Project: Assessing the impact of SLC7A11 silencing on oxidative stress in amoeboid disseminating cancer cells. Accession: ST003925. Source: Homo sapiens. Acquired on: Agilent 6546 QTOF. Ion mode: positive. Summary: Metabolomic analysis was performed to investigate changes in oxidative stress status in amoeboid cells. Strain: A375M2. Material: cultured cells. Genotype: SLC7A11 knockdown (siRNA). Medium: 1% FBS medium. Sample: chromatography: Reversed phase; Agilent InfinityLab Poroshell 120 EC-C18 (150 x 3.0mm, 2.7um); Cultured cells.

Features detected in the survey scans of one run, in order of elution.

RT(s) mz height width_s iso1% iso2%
738 936.680 6.2e3 8 - -
738 1016.154 6.0e3 11 - -
738 1214.690 5.7e3 4 - -
738 632.785 5.0e3 10 - -
739 982.405 1.1e4 5 - -
739 982.322 1.1e4 6 - -
739 934.755 9.5e3 8 - -
739 318.224 9.4e3 4 - -
739 934.990 7.9e3 13 - -
739 936.524 7.8e3 12 - -
739 1104.711 7.2e3 8 - -
739 1014.652 7.1e3 11 - -
739 1012.321 6.7e3 9 125 -
739 1104.613 5.8e3 5 - -
739 1073.445 5.5e3 5 - -
739 1106.531 5.1e3 6 - -
740 992.491 1.1e4 8 158 -
740 1082.620 1.0e4 5 - -
740 994.650 9.5e3 9 - -
740 906.830 8.9e3 5 - -
740 850.993 8.7e3 5 - -
740 982.234 8.0e3 4 - -
740 852.707 7.5e3 6 - -
740 1012.817 7.2e3 10 - -
740 1071.433 7.1e3 7 - -
740 1012.397 7.1e3 10 115 -
740 1104.441 7.0e3 9 - -
740 1012.725 6.8e3 8 - -
740 921.988 6.7e3 7 - -
740 982.149 6.6e3 7 - -
740 1007.309 6.6e3 5 - -
740 1015.972 6.2e3 8 - -
740 1014.138 5.9e3 8 102 -
740 1014.738 5.9e3 9 - -
740 906.909 5.6e3 5 - -
740 1214.993 5.3e3 11 - -
741 992.656 1.7e4 7 - -
741 992.739 1.6e4 9 - -
741 992.571 1.3e4 8 71 -
741 851.064 1.3e4 7 - -
741 916.301 1.3e4 6 - -
741 992.988 1.2e4 9 - -
741 992.900 1.1e4 7 - -
741 916.682 1.1e4 9 - -
741 1082.804 1.1e4 11 - -
741 916.221 1.0e4 7 - -
741 918.147 9.7e3 6 - -
741 1082.718 9.2e3 8 - -
741 1083.176 8.9e3 4 - -
741 1190.886 8.5e3 5 - -
741 996.403 8.0e3 8 - -
741 850.921 7.4e3 6 - -
741 1071.533 7.2e3 7 - -
741 944.612 5.4e3 7 - -
741 1214.890 5.1e3 5 - -
742 377.214 2.3e4 5 - -
742 916.453 1.7e4 8 - -
742 916.373 1.5e4 6 - -
742 916.607 1.4e4 8 - -
742 916.530 1.3e4 9 - -
742 1082.898 1.2e4 8 - -
742 916.760 1.0e4 6 - -
742 1082.992 9.5e3 7 - -
742 1191.083 8.7e3 5 - -
742 852.694 8.6e3 5 - -
742 1083.081 8.3e3 8 - -
742 1085.078 8.1e3 6 - -
742 918.375 7.3e3 4 - -
742 996.242 7.2e3 5 - -
742 934.763 7.2e3 6 - -
742 850.856 6.4e3 5 120 -
742 936.603 6.3e3 10 - -
742 1190.978 6.2e3 5 - -
742 1104.805 5.5e3 11 - -
743 851.138 1.1e4 6 - -
743 851.277 8.8e3 8 - -
743 916.387 8.5e3 8 - -
743 1191.187 8.1e3 6 - -
743 926.078 7.8e3 5 - -
743 936.298 6.7e3 11 - -
743 1012.896 6.6e3 10 - -
743 1104.627 6.4e3 13 - -
743 1191.282 6.2e3 6 - -
743 1007.490 6.0e3 7 - -
744 1003.413 9.2e3 4 - -
744 994.742 8.6e3 7 - -
744 1084.979 8.0e3 6 - -
744 934.835 7.7e3 10 - -
744 993.158 7.6e3 7 - -
744 935.064 7.3e3 13 - -
744 944.372 6.9e3 8 - -
744 946.140 5.9e3 7 - -
744 1112.629 5.9e3 7 - -
745 1003.071 1.2e4 6 - -
745 296.157 1.2e4 4 - -
745 1003.159 1.1e4 6 - -
746 229.138 2.6e4 6 - -
746 460.285 2.1e4 4 - -
746 482.267 1.5e4 4 - -
746 1023.229 8.8e3 8 - -
747 1003.244 1.0e4 8 - -
747 1156.142 9.0e3 11 - -
747 1174.909 8.7e3 6 - -
747 949.203 8.1e3 11 - -
748 931.667 2.3e4 12 - -
748 1158.031 2.0e4 13 - -
748 1040.129 1.9e4 18 - -
748 176.141 1.7e4 5 - -
748 852.282 1.6e4 13 - -
748 1042.228 1.6e4 10 - -
748 1025.133 1.6e4 15 - -
748 1159.800 1.4e4 11 - -
748 1278.083 1.4e4 11 200 -
748 945.481 1.3e4 10 - -
748 852.113 1.3e4 9 109 -
748 1302.647 1.2e4 13 - -
748 1282.654 1.2e4 15 91 -
748 1140.031 1.2e4 16 115 -
748 930.122 1.2e4 11 - -
748 1282.528 1.2e4 14 88 -
748 1044.425 1.2e4 11 - -
748 1179.356 1.0e4 12 - -
748 1026.329 1.0e4 15 143 -
748 1026.425 1.0e4 19 153 -
748 949.391 1.0e4 8 - -
748 933.662 1.0e4 17 - -
748 933.476 1.0e4 8 - -
748 933.117 9.7e3 13 - -
748 1179.469 9.6e3 8 - -
748 1488.460 9.4e3 15 - -
748 930.209 8.3e3 10 - -
748 935.298 7.6e3 5 - -
748 1329.398 7.4e3 8 - -
748 1135.855 7.2e3 7 - -
748 1324.646 7.0e3 15 - -
748 1180.132 6.7e3 6 - -
749 1138.255 2.5e4 13 122 -
749 1460.473 2.4e4 12 - -
749 1299.659 2.2e4 13 102 -
749 929.395 2.0e4 10 - -
749 1040.231 2.0e4 11 - -
749 1280.539 1.9e4 11 - -
749 1277.413 1.9e4 12 - -
749 1039.929 1.9e4 12 91 -
749 1304.529 1.9e4 10 65 -
749 1460.757 1.8e4 10 - -
749 1280.661 1.8e4 12 - -
749 1022.133 1.8e4 11 90 -
749 1299.534 1.7e4 13 178 -
749 1024.430 1.7e4 11 154 -
749 350.167 1.7e4 6 - -
749 322.176 1.6e4 4 - -
749 1485.465 1.6e4 12 - -
749 1304.649 1.5e4 6 - -
749 1459.895 1.4e4 6 95 -
749 1158.239 1.4e4 12 - -
749 1042.325 1.3e4 12 - -
749 852.196 1.3e4 16 63 -
749 1485.177 1.3e4 13 - -
749 1155.141 1.3e4 8 197 -
749 931.935 1.3e4 10 66 -
749 1160.138 1.3e4 11 - -
749 1044.626 1.3e4 11 - -
749 1042.526 1.2e4 11 - -
749 1160.024 1.2e4 13 107 -
749 1463.611 1.2e4 12 - -
749 1024.326 1.2e4 10 - -
749 945.753 1.2e4 16 - -
749 931.301 1.2e4 5 - -
749 1278.659 1.1e4 13 - -
749 1305.032 1.1e4 18 107 -
749 1304.892 1.1e4 9 92 -
749 1175.026 1.1e4 11 - -
749 1143.144 1.1e4 8 - -
749 1281.034 1.1e4 15 - -
749 947.480 1.1e4 11 - -
749 1485.484 1.1e4 13 - -
749 1135.476 1.1e4 7 83 -
749 1046.624 1.1e4 10 - -
749 1044.023 1.1e4 12 124 -
749 947.752 1.1e4 14 - -
749 1326.526 1.0e4 11 - -
749 1302.278 1.0e4 13 138 -
749 1143.363 1.0e4 15 - -
749 1282.406 1.0e4 11 82 -
749 1141.245 1.0e4 13 - -
749 945.934 9.9e3 9 - -
749 1025.229 9.9e3 14 - -
749 305.109 9.8e3 4 - -
749 1143.252 9.6e3 14 - -
749 945.391 9.5e3 12 - -
749 1321.784 9.5e3 17 - -
749 854.197 9.4e3 5 - -
749 1463.478 9.4e3 6 - -
749 933.208 9.1e3 13 - -
749 1162.024 9.0e3 12 107 -
749 933.390 8.9e3 14 - -
749 854.279 8.8e3 11 - -
749 947.574 8.6e3 6 - -
749 1042.728 8.6e3 14 - -
